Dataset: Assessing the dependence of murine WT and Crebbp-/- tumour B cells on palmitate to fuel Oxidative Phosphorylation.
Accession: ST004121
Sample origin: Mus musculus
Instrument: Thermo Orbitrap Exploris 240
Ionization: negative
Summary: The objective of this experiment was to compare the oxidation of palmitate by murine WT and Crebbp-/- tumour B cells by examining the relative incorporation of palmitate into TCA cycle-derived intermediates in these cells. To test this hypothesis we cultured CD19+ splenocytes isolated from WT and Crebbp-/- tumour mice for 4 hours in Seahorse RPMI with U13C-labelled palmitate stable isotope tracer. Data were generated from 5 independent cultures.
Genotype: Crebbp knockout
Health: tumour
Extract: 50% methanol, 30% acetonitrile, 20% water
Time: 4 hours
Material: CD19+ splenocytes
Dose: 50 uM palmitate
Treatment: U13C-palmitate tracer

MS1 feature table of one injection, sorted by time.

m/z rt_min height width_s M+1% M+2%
162.960 14.42 9.3e4 16 - -
90.971 14.43 4.6e5 28 - -
117.929 14.43 1.3e5 6 - -
114.934 14.43 5.9e4 6 - -
254.919 14.45 9.7e4 119 - -
94.993 14.47 3.3e5 14 - -
371.966 14.47 3.9e4 66 - -
156.943 14.52 2.0e5 139 - -
354.878 14.52 3.9e4 63 - -
250.037 14.53 6.4e4 246 - -
80.965 14.55 6.8e5 30 - -
206.047 14.56 1.7e5 250 - -
90.971 14.58 4.2e5 26 - -
117.929 14.60 2.8e5 4 - -
195.906 14.60 2.4e5 4 - -
162.960 14.60 2.0e5 11 - -
272.883 14.60 1.2e5 4 - -
114.934 14.60 1.1e5 5 - -
192.911 14.60 8.0e4 4 - -
94.993 14.61 3.1e5 7 - -
272.019 14.65 8.4e4 61 - -
162.960 14.66 2.6e5 4 - -
194.952 14.68 9.2e4 93 - -
294.911 14.68 4.8e4 28 - -
411.958 14.68 3.9e4 28 - -
80.965 14.69 6.4e5 9 - -
222.915 14.73 2.5e5 40 - -
180.958 14.73 1.4e5 45 15 17
81.046 14.76 4.4e5 15 - -
234.945 14.78 6.2e4 19 - -
280.873 14.78 5.1e4 34 - -
228.932 14.79 6.7e5 10 - -
290.029 14.83 6.3e4 52 - -
255.901 14.83 5.0e4 13 - -
204.913 14.83 5.0e4 23 - -
346.845 14.83 4.2e4 19 - -
244.906 14.84 8.0e4 15 - -
308.883 14.84 4.1e4 8 - -
247.912 14.84 3.9e4 13 - -
262.907 14.86 2.4e5 23 - -
195.906 14.86 1.8e5 4 - -
312.011 14.86 1.8e5 22 10 -
224.916 14.86 1.6e5 21 - -
377.983 14.86 1.5e5 16 - -
246.930 14.86 1.4e5 22 - -
264.908 14.86 1.2e5 17 - -
196.936 14.86 7.8e4 31 - -
288.887 14.86 6.8e4 10 - -
300.894 14.86 4.8e4 9 - -
328.879 14.87 2.4e5 17 - -
394.851 14.87 1.8e5 10 - -
417.975 14.87 9.1e4 12 - -
286.922 14.87 9.1e4 17 - -
304.901 14.87 7.4e4 12 - -
330.880 14.87 7.2e4 12 - -
312.902 14.87 7.2e4 16 - -
483.947 14.87 6.4e4 16 - -
300.917 14.87 3.9e4 17 - -
341.868 14.87 3.8e4 8 - -
373.856 14.87 3.7e4 6 - -
434.843 14.89 1.5e5 9 - -
500.815 14.89 1.2e5 7 - -
352.894 14.89 1.1e5 10 - -
416.842 14.89 8.1e4 9 - -
310.878 14.89 8.0e4 15 - -
368.872 14.89 6.4e4 9 - -
353.876 14.89 4.8e4 7 - -
320.874 14.89 4.8e4 6 - -
393.852 14.89 4.6e4 4 - -
524.831 14.89 4.1e4 6 - -
447.833 14.89 3.9e4 5 - -
522.806 14.89 3.8e4 7 - -
512.822 14.89 3.7e4 6 - -
291.895 14.91 2.5e5 8 - -
336.889 14.91 1.4e5 10 - -
370.872 14.91 1.4e5 10 - -
436.844 14.91 1.2e5 8 - -
418.866 14.91 8.1e4 10 - -
250.920 14.91 8.1e4 8 - -
350.870 14.91 7.7e4 9 - -
564.791 14.91 6.7e4 7 - -
458.826 14.91 6.0e4 9 - -
375.869 14.91 5.4e4 6 - -
456.834 14.91 5.3e4 8 - -
458.858 14.91 3.9e4 7 - -
414.847 14.91 3.7e4 7 - -
91.022 14.92 5.4e5 55 - -
195.906 14.92 2.6e5 4 - -
397.859 14.92 2.6e5 7 - -
344.877 14.92 2.4e5 8 - -
311.891 14.92 2.0e5 7 - -
356.885 14.92 1.7e5 7 - -
303.903 14.92 1.3e5 9 22 -
389.870 14.92 1.1e5 8 25 -
470.837 14.92 9.7e4 7 - -
120.972 14.92 9.2e4 11 - -
258.909 14.92 8.0e4 8 - -
606.780 14.92 6.8e4 7 - -
670.755 14.92 6.3e4 6 - -
478.858 14.92 6.2e4 7 - -
589.911 14.92 6.1e4 7 - -
611.956 14.92 5.8e4 7 - -
366.884 14.92 5.6e4 6 - -
406.858 14.92 4.2e4 6 - -
412.886 14.92 3.8e4 6 - -
144.975 14.94 7.1e5 5 - -
364.873 14.94 2.5e5 7 - -
417.855 14.94 2.1e5 8 - -
556.806 14.94 1.7e5 8 - -
523.820 14.94 1.3e5 6 - -
376.865 14.94 1.2e5 7 - -
548.817 14.94 1.1e5 6 - -
449.843 14.94 9.6e4 10 - -
621.795 14.94 9.0e4 8 - -
588.794 14.94 8.2e4 8 - -
408.855 14.94 7.4e4 10 - -
323.883 14.94 7.0e4 11 - -
419.866 14.94 6.6e4 7 - -
399.870 14.94 6.5e4 8 - -
527.973 14.94 3.8e4 12 - -
450.841 14.95 2.1e5 8 - -
409.867 14.95 1.8e5 6 - -
396.861 14.95 1.5e5 7 - -
609.788 14.95 1.5e5 9 - -
503.824 14.95 1.4e5 8 - -
641.776 14.95 1.2e5 10 - -
462.849 14.95 1.1e5 6 40 -
515.831 14.95 1.1e5 8 25 -
495.834 14.95 9.8e4 8 - -
555.807 14.95 9.7e4 6 - -
568.813 14.95 8.6e4 9 - -
452.852 14.95 8.5e4 6 - -
644.784 14.95 8.5e4 6 - -
442.853 14.95 8.2e4 7 - -
821.717 14.95 8.1e4 7 - -
735.748 14.95 8.0e4 12 - -
768.735 14.95 7.8e4 7 - -
620.783 14.95 7.6e4 5 - -
558.817 14.95 6.7e4 6 - -
482.829 14.95 6.4e4 6 - -
333.899 14.95 6.1e4 8 - -
386.881 14.95 5.9e4 6 - -
727.759 14.95 5.1e4 5 - -
651.779 14.95 4.4e4 6 - -
662.770 14.97 1.4e5 6 - -
715.753 14.97 1.1e5 13 - -
576.802 14.97 1.0e5 7 51 -
694.759 14.97 8.5e4 6 - -
429.847 14.97 7.0e4 9 - -
538.821 14.97 6.8e4 9 - -
681.434 14.97 6.2e4 5 - -
611.798 14.97 6.0e4 7 - -
485.838 14.97 5.3e4 6 - -
810.729 14.97 5.3e4 6 - -
355.873 14.97 5.2e4 12 - -
439.862 14.97 5.0e4 4 - -
697.766 14.97 4.0e4 5 - -
840.698 14.97 3.9e4 6 - -
716.755 14.98 9.8e4 6 - -
629.784 14.98 9.5e4 7 62 -
505.834 14.98 8.6e4 7 - -
661.771 14.98 7.1e4 7 - -
788.735 14.98 6.8e4 8 - -
591.803 14.98 6.0e4 6 - -
702.759 14.98 5.9e4 6 - -
752.077 14.98 5.7e4 6 - -
664.781 14.98 5.1e4 7 - -
714.753 15.00 6.0e4 5 - -
747.740 15.00 5.6e4 8 - -
608.790 15.00 5.5e4 6 - -
786.733 15.00 5.1e4 6 - -
96.988 15.01 4.8e5 4 - -
165.058 15.01 9.3e4 39 - -
676.111 15.01 7.4e4 8 - -
808.724 15.01 6.1e4 6 - -
697.438 15.03 8.0e4 6 - -
780.743 15.03 5.1e4 7 - -
841.715 15.03 4.6e4 8 - -
134.986 15.03 4.3e4 29 - -
825.059 15.04 1.8e5 10 - -
705.797 15.04 7.6e4 7 - -
836.049 15.04 5.5e4 6 - -
164.964 15.06 2.8e5 5 - -
830.737 15.06 7.9e4 8 - -
747.423 15.08 8.4e4 5 - -
438.865 15.08 8.3e4 7 - -
81.046 15.09 5.6e5 66 - -
873.711 15.09 2.0e5 9 - -
200.957 15.09 1.6e5 23 - -
98.967 15.09 1.2e5 316 - -
74.991 15.09 8.7e4 31 - -
130.087 15.09 7.8e4 7 - -
73.030 15.11 5.1e5 252 - -
860.047 15.11 4.7e5 21 - -
817.398 15.11 3.0e5 15 - -
294.891 15.11 2.3e5 12 - -
895.368 15.11 2.2e5 17 - -
83.724 15.11 1.6e5 6 - -
852.719 15.11 1.5e5 8 - -
77.015 15.11 1.4e5 6 - -
710.116 15.11 1.4e5 14 - -
114.020 15.11 1.0e5 70 - -
440.885 15.12 4.4e5 6 - -
792.241 15.12 2.5e5 10 - -
878.209 15.12 2.1e5 5 - -
795.416 15.12 2.0e5 13 - -
100.217 15.12 1.9e5 5 - -
253.927 15.12 1.9e5 14 - -
790.072 15.12 1.8e5 12 - -
312.903 15.12 1.5e5 6 - -
708.271 15.12 1.4e5 13 - -
782.409 15.12 1.3e5 5 - -
808.755 15.12 1.1e5 17 - -
268.963 15.12 1.1e5 14 - -
402.883 15.12 1.1e5 12 - -
188.956 15.12 1.0e5 12 - -
162.989 15.12 9.4e4 6 - -
877.707 15.14 6.2e5 15 29 -
666.281 15.14 5.6e5 9 89 -
772.245 15.14 3.8e5 13 - -
294.895 15.14 3.6e5 12 - -
314.919 15.14 3.4e5 12 - -
724.773 15.14 3.0e5 22 - -
689.452 15.14 2.8e5 14 - -
286.890 15.14 2.8e5 8 - -
866.716 15.14 2.7e5 17 - -
122.965 15.14 2.7e5 8 - -
782.077 15.14 2.5e5 8 - -
739.428 15.14 2.5e5 9 116 -
719.095 15.14 2.5e5 6 - -
738.112 15.14 2.2e5 12 - -
188.935 15.14 2.1e5 15 - -
256.927 15.14 2.0e5 11 - -
359.891 15.14 2.0e5 14 - -
838.391 15.14 2.0e5 17 89 -
165.973 15.14 1.8e5 7 - -
162.966 15.14 1.8e5 6 - -
845.224 15.14 1.7e5 14 146 -
655.790 15.14 1.4e5 16 - -
228.979 15.14 9.8e4 12 - -
97.041 15.14 6.7e4 11 - -
686.276 15.15 6.3e5 5 - -
758.753 15.15 5.2e5 11 - -
431.868 15.15 4.3e5 7 - -
833.744 15.15 4.2e5 6 - -
663.806 15.15 3.6e5 5 - -
825.227 15.15 3.5e5 13 - -
154.994 15.15 3.4e5 10 - -
754.417 15.15 3.1e5 13 - -
746.755 15.15 3.1e5 11 - -
482.871 15.15 3.0e5 8 - -
717.446 15.15 2.8e5 7 - -
864.717 15.15 2.8e5 10 - -
100.218 15.15 2.8e5 7 - -
82.975 15.15 2.7e5 14 - -
752.768 15.15 2.6e5 13 - -
774.749 15.15 2.5e5 7 - -
727.779 15.15 2.5e5 9 - -
387.878 15.15 2.3e5 11 - -
462.868 15.15 2.2e5 11 - -
897.704 15.15 2.2e5 13 - -
705.797 15.15 2.1e5 5 - -
788.088 15.15 2.1e5 9 - -
303.909 15.15 2.1e5 11 - -
822.752 15.15 2.0e5 13 - -
282.940 15.15 2.0e5 12 - -
82.974 15.15 2.0e5 11 - -
810.071 15.15 2.0e5 15 - -
335.398 15.15 2.0e5 7 - -
362.891 15.15 1.9e5 11 - -
454.876 15.15 1.9e5 13 - -
610.824 15.15 1.8e5 7 - -
811.761 15.15 1.8e5 9 - -
450.841 15.15 1.6e5 14 - -
183.984 15.15 1.6e5 11 - -
377.983 15.15 1.6e5 15 - -
895.702 15.15 1.5e5 12 - -
266.929 15.15 1.5e5 21 - -
408.883 15.15 1.4e5 9 - -
88.040 15.15 1.4e5 33 - -
399.884 15.15 1.4e5 12 - -
76.198 15.15 1.2e5 13 - -
84.991 15.15 1.2e5 8 - -
205.966 15.15 1.2e5 8 - -
844.077 15.15 1.1e5 21 - -
640.790 15.15 1.1e5 17 - -
643.797 15.17 6.7e5 9 - -
707.770 15.17 6.5e5 8 - -
560.316 15.17 5.8e5 6 55 -
716.789 15.17 4.9e5 5 - -
780.762 15.17 4.5e5 13 - -
356.904 15.17 4.4e5 11 - -
873.377 15.17 4.4e5 11 - -
416.899 15.17 4.2e5 11 - -
674.798 15.17 3.8e5 7 - -
580.312 15.17 3.7e5 10 - -
91.637 15.17 3.5e5 8 - -
855.726 15.17 3.2e5 13 - -
769.770 15.17 3.2e5 14 - -
683.774 15.17 3.2e5 14 87 -
789.738 15.17 2.8e5 16 - -
115.001 15.17 2.6e5 15 - -
83.725 15.17 2.3e5 8 - -
420.864 15.17 2.3e5 13 - -
136.983 15.17 2.3e5 17 - -
293.920 15.17 2.1e5 14 - -
354.892 15.17 2.1e5 10 - -
692.782 15.17 1.9e5 7 - -
682.123 15.17 1.9e5 7 - -
526.841 15.17 1.9e5 13 - -
622.316 15.17 1.8e5 5 - -
750.262 15.17 1.7e5 11 71 -
515.851 15.17 1.7e5 9 - -
296.919 15.17 1.6e5 16 - -
352.862 15.17 1.6e5 13 - -
392.855 15.17 1.5e5 9 - -
99.007 15.17 1.5e5 10 - -
224.916 15.17 1.5e5 18 - -
527.330 15.17 1.4e5 9 98 -
73.976 15.17 1.4e5 11 - -
70.311 15.17 1.3e5 9 - -
74.962 15.17 1.3e5 12 - -
277.925 15.17 1.3e5 12 - -
803.404 15.17 1.3e5 11 - -
158.944 15.17 1.2e5 13 - -
269.958 15.17 7.6e4 9 - -
82.085 15.17 6.4e4 19 - -
696.779 15.18 6.7e5 11 - -
760.752 15.18 6.4e5 14 - -
295.405 15.18 6.3e5 12 - -
613.298 15.18 6.1e5 12 - -
621.815 15.18 5.8e5 11 - -
568.833 15.18 4.0e5 11 - -
124.002 15.18 3.4e5 16 - -
758.778 15.18 3.0e5 8 - -
816.083 15.18 2.5e5 11 - -
190.955 15.18 2.5e5 14 - -
71.011 15.18 2.4e5 14 - -
374.890 15.18 2.1e5 11 - -
747.788 15.18 2.1e5 11 - -
495.841 15.18 1.9e5 10 - -
102.990 15.18 1.9e5 19 - -
668.784 15.18 1.6e5 10 - -
825.393 15.18 1.6e5 19 - -
800.771 15.18 1.5e5 16 - -
164.978 15.18 1.5e5 16 - -
851.403 15.18 1.5e5 10 - -
388.887 15.18 1.2e5 10 - -
216.968 15.18 1.1e5 8 - -
150.962 15.18 1.1e5 5 - -
86.972 15.18 1.1e5 5 - -
829.422 15.18 1.1e5 11 - -
182.923 15.18 1.1e5 9 - -
110.216 15.18 9.4e4 11 - -
270.942 15.20 6.8e5 14 - -
228.939 15.20 6.5e5 14 - -
310.935 15.20 6.1e5 10 - -
313.918 15.20 6.1e5 11 - -
376.907 15.20 5.6e5 12 - -
719.263 15.20 5.3e5 10 - -
633.294 15.20 5.2e5 8 - -
749.761 15.20 5.2e5 15 - -
389.877 15.20 4.8e5 9 - -
162.964 15.20 4.7e5 15 - -
334.886 15.20 4.2e5 11 - -
334.909 15.20 4.0e5 12 - -
655.289 15.20 3.4e5 7 - -
739.258 15.20 3.1e5 13 - -
182.989 15.20 2.8e5 14 - -
100.002 15.20 2.8e5 13 - -
648.118 15.20 2.3e5 17 - -
711.433 15.20 2.3e5 11 - -
454.352 15.20 2.3e5 6 - -
537.832 15.20 2.2e5 9 - -
767.750 15.20 2.2e5 9 77 -
187.955 15.20 2.1e5 14 - -
188.945 15.20 2.1e5 15 - -
754.750 15.20 1.8e5 15 - -
694.806 15.20 1.8e5 12 - -
73.726 15.20 1.7e5 9 - -
227.948 15.20 1.6e5 13 - -
823.410 15.20 1.5e5 12 - -
702.791 15.20 1.3e5 13 - -
352.945 15.20 1.3e5 13 - -
394.851 15.20 1.3e5 15 - -
719.429 15.20 1.2e5 17 - -
718.782 15.20 1.2e5 10 - -
271.938 15.20 1.1e5 10 - -
759.759 15.20 1.0e5 17 - -
369.386 15.20 8.5e4 7 - -
146.980 15.20 8.3e4 11 - -
171.960 15.20 8.1e4 11 - -
126.709 15.20 7.6e4 6 - -
91.022 15.21 6.6e5 69 - -
732.091 15.21 5.8e5 19 - -
767.413 15.21 5.5e5 17 - -
813.734 15.21 5.1e5 14 - -
162.956 15.21 4.0e5 13 - -
162.963 15.21 3.6e5 13 - -
579.824 15.21 3.1e5 9 - -
